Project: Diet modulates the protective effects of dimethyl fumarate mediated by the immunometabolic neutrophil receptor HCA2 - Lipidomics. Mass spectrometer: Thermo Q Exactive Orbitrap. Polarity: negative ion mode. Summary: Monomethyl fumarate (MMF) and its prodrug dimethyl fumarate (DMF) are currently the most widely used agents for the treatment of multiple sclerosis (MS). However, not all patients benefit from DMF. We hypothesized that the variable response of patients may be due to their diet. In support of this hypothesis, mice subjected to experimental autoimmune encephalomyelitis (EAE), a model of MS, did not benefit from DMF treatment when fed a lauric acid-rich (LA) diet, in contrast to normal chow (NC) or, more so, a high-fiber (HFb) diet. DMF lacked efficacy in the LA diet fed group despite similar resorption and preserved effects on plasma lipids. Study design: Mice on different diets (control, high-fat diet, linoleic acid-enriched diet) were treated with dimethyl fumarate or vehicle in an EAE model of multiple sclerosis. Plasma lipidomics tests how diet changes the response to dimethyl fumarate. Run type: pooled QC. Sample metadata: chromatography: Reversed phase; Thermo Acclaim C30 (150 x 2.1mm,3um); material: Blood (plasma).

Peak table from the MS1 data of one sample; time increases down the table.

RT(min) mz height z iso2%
1.25 586.8093 1.6e5 - -
1.25 1607.8706 1.4e5 1 93
1.25 570.8355 1.4e5 - -
1.25 1651.8977 1.3e5 1 78
1.25 1255.6615 1.3e5 1 69
1.25 636.8258 1.3e5 - -
1.25 702.7266 1.3e5 - -
1.25 626.7963 1.2e5 - -
1.25 442.8923 1.2e5 - -
1.25 662.8285 1.1e5 - -
1.25 1621.7989 1.1e5 1 -
1.25 654.7975 1.0e5 - -
1.25 712.7563 1.0e5 - -
1.25 1695.9223 1.0e5 1 70
1.25 1533.7487 9.9e4 - -
1.25 306.9173 9.9e4 - -
1.25 686.7527 9.7e4 - -
1.25 1489.7217 9.3e4 1 -
1.25 1543.7777 9.0e4 - -
1.25 1445.6973 8.9e4 - -
1.25 524.8949 8.3e4 - -
1.25 1665.8253 8.2e4 1 66
1.25 528.8508 7.9e4 - -
1.25 542.8274 7.9e4 - -
1.25 1455.7255 7.5e4 - -
1.25 1739.9497 7.3e4 1 -
1.25 704.8124 7.2e4 - -
1.25 610.8146 6.8e4 - -
1.25 1401.6708 6.6e4 - -
1.25 592.8822 6.5e4 - -
1.25 604.8703 6.5e4 - -
1.25 1783.9768 5.6e4 1 -
1.25 670.7715 5.4e4 - -
1.25 411.1220 4.0e4 - -
1.27 498.7646 2.4e5 - -
1.27 482.7902 2.2e5 - -
1.27 1387.7398 2.0e5 1 58
1.27 1343.7149 2.0e5 1 55
1.27 826.3694 1.7e5 - -
1.27 1299.6888 1.7e5 1 58
1.27 321.0427 1.6e5 - -
1.27 268.7995 1.4e5 - -
1.27 554.7260 1.3e5 - -
1.27 333.0064 1.1e5 - -
1.27 1211.6378 1.1e5 1 54
1.27 592.7551 1.1e5 - -
1.27 359.1182 9.5e4 - -
1.27 590.6754 9.4e4 - -
1.27 578.7763 9.3e4 - -
1.27 364.0228 8.3e4 - -
1.27 1577.7748 8.1e4 - -
1.27 1167.6125 7.6e4 - -
1.27 544.8772 7.4e4 - -
1.27 278.8283 6.8e4 - -
1.27 744.7089 6.6e4 - -
1.27 374.0516 6.0e4 - -
1.27 540.8687 5.6e4 - -
1.27 1588.8102 4.7e4 - -
1.27 612.8645 4.6e4 - -
1.31 349.0013 7.1e4 - -
1.31 327.0710 4.3e4 - -
1.35 572.2422 2.1e5 1 39
1.35 315.0953 4.6e4 - -
1.39 398.1008 2.8e5 1 -
1.39 395.0954 2.0e5 - -
1.39 428.1114 1.7e5 - -
1.39 582.2717 1.6e5 1 -
1.39 393.2548 1.3e5 - -
1.39 450.1187 8.8e4 - -
1.39 281.1391 8.6e4 - -
1.39 354.9939 8.3e4 - -
1.39 316.0423 6.2e4 - -
1.39 397.0927 5.5e4 - -
1.39 354.1404 5.1e4 - -
1.39 411.0600 5.1e4 - -
1.39 334.0908 4.1e4 - -
1.39 298.1141 4.0e4 - -
1.44 352.9971 9.0e4 - -
1.44 496.2744 8.1e4 1 -
1.44 361.2023 7.3e4 - -
1.44 356.9927 4.7e4 - -
1.44 334.1258 4.2e4 - -
1.44 343.2122 3.7e4 - -
1.44 334.0001 2.9e4 - -
1.49 449.2760 1.1e5 1 -
1.49 283.1553 9.6e4 1 -
1.49 347.0034 5.0e4 - -
1.51 439.2472 1.3e5 - -
1.51 359.1895 4.6e4 - -
1.51 493.3026 4.1e4 - -
1.51 363.2181 3.9e4 - -
1.51 403.2706 3.2e4 - -
1.51 279.1274 3.1e4 - -
1.51 353.0105 3.1e4 - -
1.53 315.1276 4.9e4 - -
1.53 441.2438 3.8e4 - -
1.53 391.2129 2.9e4 - -
1.56 329.2337 2.8e5 1 -
1.56 303.9212 5.7e4 - -
1.56 331.1918 4.7e4 1 -
1.58 407.2808 3.1e5 1 5
1.58 453.2864 4.2e4 1 -
1.58 556.3263 3.8e4 1 -
1.60 405.2651 5.5e4 1 -
1.60 419.0792 3.7e4 - -
1.63 267.1604 1.5e5 1 -
1.63 497.1682 6.7e4 1 -
1.63 309.0410 4.9e4 - -
1.63 365.0238 4.7e4 - -
1.63 688.9989 3.1e4 - -
1.67 300.0053 1.2e5 - -
1.67 329.0315 5.8e4 1 -
1.67 291.0837 5.1e4 - -
1.67 313.2388 4.9e4 - -
1.67 501.3229 3.3e4 1 -
1.70 395.2443 1.4e5 1 -
1.70 341.9998 1.2e5 1 -
1.70 710.9806 5.3e4 - -
1.70 431.2210 3.7e4 1 29
1.72 311.2231 3.1e4 - -
1.75 267.1142 1.2e5 1 -
1.77 366.9848 4.6e4 - -
1.77 420.2189 4.4e4 1 -
1.77 349.2385 3.1e4 - -
1.79 424.2477 8.0e4 1 -
1.81 315.0417 2.6e5 - -
1.90 447.9728 3.1e4 1 40
1.94 283.1918 3.5e4 1 -
1.97 350.1260 4.1e4 - -
2.01 297.1533 9.4e4 1 8
2.04 377.2703 7.0e4 1 -
2.08 485.0698 4.7e4 1 12
2.19 586.3161 1.7e5 1 7
2.19 526.2947 7.9e4 1 -
2.22 309.1744 1.2e5 1 -
2.22 315.2542 4.3e4 1 -
2.29 311.1687 3.1e5 1 6
2.29 502.2941 2.2e5 1 7
2.32 452.2784 3.1e5 1 -
2.32 580.2869 7.7e4 1 -
2.32 648.2752 4.9e4 - -
2.32 311.2226 4.7e4 - -
2.32 687.2769 3.3e4 - -
2.32 716.2622 3.2e4 - -
2.32 630.3035 3.1e4 - -
2.34 391.2853 2.1e5 1 -
2.34 353.2002 1.4e5 1 -
2.34 532.0193 7.3e4 1 -
2.34 521.9908 5.3e4 - -
2.37 455.3165 6.9e4 - -
2.37 547.9580 4.7e4 - -
2.41 595.2888 2.0e5 1 -
2.41 674.2898 8.6e4 - -
2.41 429.3005 7.0e4 - -
2.45 606.3022 1.8e5 - -
2.45 327.2324 1.5e5 - -
2.45 397.2259 1.3e5 - -
2.45 748.3053 1.2e5 - -
2.45 742.2792 6.5e4 - -
2.45 816.2935 6.5e4 - -
2.45 626.3455 6.0e4 - -
2.45 328.2358 5.7e4 - -
2.45 656.3572 5.7e4 - -
2.48 680.3179 3.1e5 - -
2.48 556.3248 2.0e5 - -
2.51 1155.6622 2.6e5 1 -
2.51 792.2928 1.9e5 - -
2.51 1081.6460 1.8e5 1 -
2.51 339.1996 6.8e4 - -
2.55 293.1777 2.5e5 - -
2.55 1267.6360 2.5e5 - -
2.55 578.3012 1.6e5 - -
2.55 632.3560 1.5e5 - -
2.59 1311.6218 2.8e5 - -
2.59 602.3452 2.4e5 - -
2.59 361.1626 1.6e5 - -
2.59 830.2627 1.2e5 - -
2.62 1019.6094 3.3e5 - -
2.62 1141.6196 2.6e5 - -
2.62 554.3005 2.3e5 - -
2.62 864.3316 2.1e5 - -
2.62 622.2874 1.6e5 - -
2.62 812.5063 1.5e5 - -
2.62 710.2598 1.2e5 - -
2.62 648.2910 8.5e4 - -
2.67 863.3258 2.0e5 - -
2.67 604.2335 2.0e5 - -
2.67 1209.6067 1.4e5 - -
2.67 581.3197 1.4e5 - -
2.72 768.2919 2.9e5 1 -
2.72 694.2878 2.3e5 - -
2.72 995.6087 2.1e5 - -
2.72 732.2411 2.1e5 - -
2.72 836.2790 1.2e5 - -
2.76 571.2875 1.3e5 - -
2.83 621.3038 1.5e5 1 -
2.85 552.3299 2.7e5 1 -
2.85 492.3087 8.4e4 - -
2.85 1195.6386 5.6e4 1 -
2.89 1059.6640 1.3e5 - -
2.89 1127.6499 6.4e4 - -
2.89 634.3717 3.6e4 - -
2.93 339.1993 3.1e5 - -
2.93 305.2480 2.3e5 1 -
2.93 658.3337 2.3e5 1 -
2.93 1153.6649 1.6e5 - -
2.93 597.3046 1.6e5 - -
2.93 682.3330 1.1e5 1 -
2.93 726.3213 1.0e5 1 -
2.93 1177.6649 1.0e5 1 -
2.93 401.0859 1.0e5 - -
2.93 337.2050 9.4e4 - -
2.93 1110.6809 8.7e4 - -
2.93 1245.6513 7.8e4 1 -
2.93 750.3206 7.5e4 - -
2.93 794.3083 5.6e4 - -
2.93 754.2477 5.2e4 - -
2.93 929.2981 4.9e4 - -
2.93 329.0463 4.6e4 - -
2.93 593.3550 3.6e4 - -
2.93 447.0635 3.4e4 - -
2.98 997.2852 4.6e4 - -
3.06 526.2931 3.1e5 - -
3.06 744.2924 2.9e5 - -
3.06 839.3284 1.5e5 1 -
3.06 670.2881 1.3e5 - -
3.06 812.2793 1.3e5 - -
3.06 1301.5939 1.2e5 - -
3.06 607.0385 1.1e5 - -
3.06 502.2932 1.0e5 - -
3.09 1802.9410 2.7e5 - -
3.09 1307.6094 2.5e5 - -
3.09 1692.9829 2.4e5 1 -
3.09 1093.6210 2.4e5 - -
3.09 1233.6063 2.2e5 - -
3.09 1165.6202 2.2e5 - -
3.09 1161.6056 1.9e5 1 -
3.09 1025.6345 1.8e5 - -
3.09 1135.5870 1.8e5 - -
3.09 557.3200 1.6e5 - -
3.09 598.2897 1.5e5 - -
3.09 2121.3237 1.3e5 - -
3.09 686.2582 1.2e5 - -
3.09 907.3153 9.9e4 - -
3.09 688.2617 8.4e4 - -
3.15 580.2348 3.3e5 - -
3.15 1120.6373 1.5e5 - -
3.15 1188.6226 1.3e5 - -
3.15 622.3317 8.9e4 - -
3.15 708.2429 7.6e4 - -
3.19 616.3615 3.2e5 - -
3.19 947.6109 2.6e5 - -
3.19 1760.9703 1.4e5 - -
3.19 1111.6916 1.2e5 - -
3.19 1136.7092 1.2e5 - -
3.19 1119.6290 1.0e5 - -
3.19 1187.6153 7.8e4 - -
3.24 572.3831 3.3e5 - -
3.24 973.6261 2.5e5 - -
3.24 1265.6405 2.3e5 1 -
3.24 1651.0099 2.3e5 - -
3.24 288.2922 2.1e5 1 -
3.24 1719.0016 2.0e5 - -
3.24 641.3776 1.8e5 - -
3.24 512.3619 1.5e5 - -
3.24 1229.5898 1.2e5 - -
3.29 580.3606 3.3e5 1 -
3.29 1677.0288 3.1e5 - -
3.29 1162.7237 2.4e5 - -
3.29 610.3715 1.9e5 1 -
3.29 556.3173 1.8e5 - -
3.29 711.2674 1.3e5 - -
3.29 734.2601 1.3e5 - -
3.29 583.3359 1.2e5 - -
3.29 1255.6017 1.1e5 1 -
3.29 714.2769 1.0e5 - -
3.29 865.3428 9.7e4 - -
3.29 1333.6274 9.6e4 - -
3.29 1298.6980 8.2e4 - -
3.29 1041.6128 6.9e4 - -
3.33 770.3083 3.2e5 1 -
3.33 999.6426 1.2e5 1 -
3.33 906.2835 1.1e5 - -
3.33 606.2498 1.0e5 - -
3.33 1006.6866 9.3e4 - -
3.33 696.3044 8.1e4 - -
3.33 2059.2518 7.0e4 - -
3.38 473.2820 2.0e5 - -
3.38 838.2961 1.5e5 - -
3.38 544.3444 1.4e5 - -
3.38 546.2812 1.1e5 - -
3.38 974.2704 9.2e4 - -
3.38 553.3257 6.9e4 - -
3.42 1970.1988 8.2e4 1 56
3.42 2014.2229 6.1e4 1 -
3.42 321.2107 2.8e4 - -
3.46 1882.1498 9.2e4 1 -
3.46 1926.1750 8.8e4 1 60
3.46 524.3363 8.7e4 1 -
3.46 660.3511 5.4e4 1 -
3.46 469.7816 4.3e4 - -
3.46 500.7849 3.9e4 - -
3.46 307.2646 3.3e4 - -
3.46 352.8538 2.8e4 - -
3.51 1838.1245 1.0e5 1 50
3.51 653.4075 6.8e4 1 -
3.51 464.3153 6.3e4 1 -
3.51 691.4001 4.3e4 - -
3.51 701.4292 3.0e4 1 -
3.51 728.3390 2.8e4 - -
3.56 1794.1000 1.1e5 1 49
3.56 1750.0741 9.9e4 1 -
3.59 1706.0489 8.8e4 1 52
3.59 1662.0231 7.6e4 1 50
3.63 494.3267 3.2e5 1 4
3.63 436.2844 1.4e5 1 -
3.63 1617.9963 6.0e4 1 46
3.63 1573.9695 5.1e4 1 44
3.63 690.3239 4.2e4 1 -
3.63 269.2492 3.0e4 1 -
3.63 758.3117 3.0e4 1 -
3.65 622.3360 7.0e4 1 -
3.65 1529.9439 3.6e4 1 40
3.65 413.3073 3.0e4 1 -
3.68 602.1641 1.3e5 1 9
3.71 660.1700 2.7e5 1 10
3.71 492.3475 2.1e5 1 4
3.71 552.3690 1.8e5 1 5
3.71 570.1733 1.2e5 1 8
3.71 750.1393 4.5e4 1 -
3.71 438.3007 3.2e4 - -
3.74 580.3637 8.8e4 1 -
3.74 520.3423 5.5e4 1 -
3.74 462.3004 5.2e4 1 -
3.74 682.1516 5.0e4 1 12
3.74 588.8994 3.4e4 - -
3.74 667.3101 3.4e4 1 -
3.74 466.2957 3.2e4 - -
3.77 557.1098 1.2e5 1 17
3.77 485.0699 1.1e5 1 10
3.77 696.4535 6.3e4 1 -
3.79 670.0309 1.2e5 1 65
3.79 730.0414 3.1e4 - -
3.79 390.2691 3.0e4 - -
3.82 680.0586 1.9e5 1 33
3.82 678.0814 3.9e4 - -
3.82 558.3570 3.6e4 - -
3.82 679.0828 2.9e4 - -
3.84 1020.3141 4.7e4 - -
3.84 694.4311 4.6e4 1 -
3.84 618.3785 4.5e4 1 -
3.84 952.3274 4.5e4 - -
3.84 842.3198 3.3e4 - -
3.86 327.2328 6.4e4 - -
3.86 1180.2502 6.2e4 - -
3.86 1034.2475 5.7e4 - -
3.86 1045.2780 5.7e4 - -
3.86 1058.2908 5.0e4 1 -
3.86 966.2591 5.0e4 1 37
3.86 1248.2382 4.9e4 - -
3.86 1093.3048 4.2e4 - -
3.86 378.1537 4.2e4 - -
3.86 535.4006 4.2e4 - -
3.86 520.9109 3.7e4 - -
3.86 978.2942 3.4e4 - -
3.86 1088.3018 3.1e4 - -
3.86 763.2998 3.0e4 - -
3.86 299.0263 3.0e4 - -
3.86 405.1897 2.8e4 - -
3.89 993.2780 3.1e4 - -
3.95 311.1688 8.3e4 - -
3.95 816.3505 8.2e4 - -
3.95 970.2719 8.1e4 - -
3.95 922.3158 7.9e4 - -
3.97 608.2648 2.7e5 - -
3.97 568.3248 2.5e5 - -
3.97 1259.6329 2.2e5 - -
3.97 568.3984 2.2e5 - -
3.97 1241.7131 1.9e5 1 -
3.97 736.2740 1.8e5 - -
3.97 1258.6300 1.7e5 - -
3.97 1327.6205 1.7e5 1 -
3.97 653.2633 1.3e5 - -
3.97 872.2500 1.2e5 - -
3.97 718.3529 1.2e5 - -
3.97 1357.6539 1.1e5 - -
3.97 668.2857 1.0e5 - -
3.97 714.2919 9.9e4 - -
3.97 698.3197 9.8e4 - -
3.97 713.2855 9.6e4 - -
3.97 652.3228 9.5e4 - -
3.97 804.2614 9.3e4 - -
3.97 766.3068 9.0e4 - -
3.97 1395.6101 8.6e4 - -
3.97 781.2725 7.8e4 1 -
3.97 1904.0279 7.8e4 - -
3.97 1475.6876 7.5e4 1 -
3.97 850.2676 7.0e4 - -
3.97 957.3289 6.3e4 - -
3.97 481.3312 5.7e4 - -
